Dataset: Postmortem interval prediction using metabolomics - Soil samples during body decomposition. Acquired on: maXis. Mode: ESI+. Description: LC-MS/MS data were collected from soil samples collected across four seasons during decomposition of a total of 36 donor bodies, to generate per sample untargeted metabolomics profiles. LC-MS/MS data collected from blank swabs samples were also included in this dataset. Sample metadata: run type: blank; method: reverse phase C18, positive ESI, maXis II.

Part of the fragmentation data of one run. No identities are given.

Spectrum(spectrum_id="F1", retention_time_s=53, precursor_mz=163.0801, masses=[163.0778, 105.0346], heights=[999, 302])

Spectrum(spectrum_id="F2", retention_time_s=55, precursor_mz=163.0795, masses=[163.0798, 145.0735, 106.0510, 105.0368, 105.0176], heights=[999, 75, 23, 404, 91])

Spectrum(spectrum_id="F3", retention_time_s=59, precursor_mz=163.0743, masses=[147.4895, 133.7807, 105.0334], heights=[174, 71, 999])

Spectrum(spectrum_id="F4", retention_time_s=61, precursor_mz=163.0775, masses=[163.0759, 126.1091, 105.0319, 105.0102], heights=[999, 55, 263, 108])

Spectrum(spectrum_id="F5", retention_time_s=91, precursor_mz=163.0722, masses=[163.0720, 105.0328, 105.0128], heights=[999, 74, 85])

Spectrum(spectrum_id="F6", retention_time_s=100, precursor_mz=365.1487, masses=[365.1506, 363.3322, 339.2370, 339.2110, 339.1382, 317.0240, 313.1078, 243.1188, 243.0926, 239.2340, 235.1337, 233.0947, 223.0950, 168.0482, 112.9797], heights=[999, 15, 10, 9, 8, 13, 10, 14, 10, 10, 9, 7, 8, 8, 7])

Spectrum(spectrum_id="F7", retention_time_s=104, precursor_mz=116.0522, masses=[116.1101, 116.0522, 115.6730, 115.0927], heights=[53, 999, 133, 210])

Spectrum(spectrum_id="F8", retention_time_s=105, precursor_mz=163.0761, masses=[163.0775, 105.0326, 91.0408], heights=[999, 172, 34])

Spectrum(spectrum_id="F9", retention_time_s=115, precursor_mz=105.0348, masses=[105.4302, 105.0345, 105.0092], heights=[49, 999, 117])

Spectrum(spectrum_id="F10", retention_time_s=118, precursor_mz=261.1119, masses=[261.1135, 213.0494, 207.1443, 198.7968, 175.0988], heights=[999, 10, 20, 27, 18])

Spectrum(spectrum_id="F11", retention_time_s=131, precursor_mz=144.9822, masses=[144.9810, 138.1769, 123.9662, 122.9691, 122.9507, 122.0221, 121.9663, 121.0065], heights=[999, 37, 150, 112, 88, 75, 688, 136])

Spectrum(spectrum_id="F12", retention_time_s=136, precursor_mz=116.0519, masses=[116.0545, 93.0383, 75.0276, 75.0118], heights=[999, 205, 193, 171])

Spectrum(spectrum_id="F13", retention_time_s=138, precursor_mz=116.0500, masses=[116.0511, 93.0395, 75.0243, 75.0101], heights=[999, 157, 569, 145])

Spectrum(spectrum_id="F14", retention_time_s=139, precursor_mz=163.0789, masses=[163.0776, 154.0618, 140.9846, 139.9927, 105.0352], heights=[999, 106, 64, 48, 180])

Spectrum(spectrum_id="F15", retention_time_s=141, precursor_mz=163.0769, masses=[163.0776, 106.0420, 105.0340], heights=[999, 78, 178])

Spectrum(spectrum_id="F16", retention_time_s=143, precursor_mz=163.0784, masses=[163.0767, 139.9773, 106.0307, 105.0306], heights=[999, 36, 52, 241])

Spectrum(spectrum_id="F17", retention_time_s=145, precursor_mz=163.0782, masses=[163.0769, 127.0660, 105.1242, 105.0336, 105.0117], heights=[999, 68, 18, 251, 45])

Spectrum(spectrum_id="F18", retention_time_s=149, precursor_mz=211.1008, masses=[211.0981, 150.0658, 150.0394, 149.0624, 106.0428, 105.0351, 99.0774], heights=[140, 120, 33, 999, 40, 201, 33])

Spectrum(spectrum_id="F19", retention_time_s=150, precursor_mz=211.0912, masses=[211.0880, 206.0329, 175.1560, 150.0622, 149.0584, 123.0382, 105.0330, 97.1052], heights=[120, 33, 37, 185, 999, 31, 263, 34])

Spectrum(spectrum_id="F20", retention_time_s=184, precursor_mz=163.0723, masses=[163.0751, 145.0669, 121.9548, 107.0663, 105.0348, 91.0562], heights=[999, 48, 58, 69, 159, 50])

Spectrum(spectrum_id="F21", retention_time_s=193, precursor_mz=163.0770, masses=[163.0751, 145.0143, 106.0334, 105.0323], heights=[999, 62, 127, 274])

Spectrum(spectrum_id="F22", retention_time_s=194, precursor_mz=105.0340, masses=[105.0316, 105.0120, 104.9794], heights=[999, 519, 134])

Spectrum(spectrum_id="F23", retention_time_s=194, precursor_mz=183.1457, masses=[177.9485, 170.9773, 165.1538, 164.0551, 161.0648, 159.9653, 159.9487, 156.8002, 156.1420, 156.1016, 156.0706, 141.9438, 97.9761], heights=[101, 184, 37, 210, 112, 95, 66, 69, 999, 187, 86, 144, 233])

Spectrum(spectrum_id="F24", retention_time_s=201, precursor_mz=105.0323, masses=[105.0294], heights=[999])

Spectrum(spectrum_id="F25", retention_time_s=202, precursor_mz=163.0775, masses=[163.0763, 161.1937, 105.0324], heights=[999, 15, 253])

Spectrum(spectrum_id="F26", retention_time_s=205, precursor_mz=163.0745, masses=[163.0779, 105.0327, 87.0406], heights=[999, 294, 130])

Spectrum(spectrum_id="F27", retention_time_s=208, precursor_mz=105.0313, masses=[105.0674, 105.0336, 105.0135], heights=[70, 999, 183])

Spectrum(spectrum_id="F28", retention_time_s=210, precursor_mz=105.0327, masses=[105.0322, 104.9942], heights=[999, 354])

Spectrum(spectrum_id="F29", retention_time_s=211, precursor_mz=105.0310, masses=[105.1314, 105.0328, 105.0091], heights=[21, 999, 186])

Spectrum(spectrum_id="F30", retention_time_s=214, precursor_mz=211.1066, masses=[211.1096, 202.0243, 193.0841, 190.0063, 150.0682, 149.0689, 149.0447, 149.0234, 149.0031, 106.0305, 105.0406, 105.0221], heights=[140, 31, 34, 31, 43, 999, 160, 58, 51, 42, 134, 37])
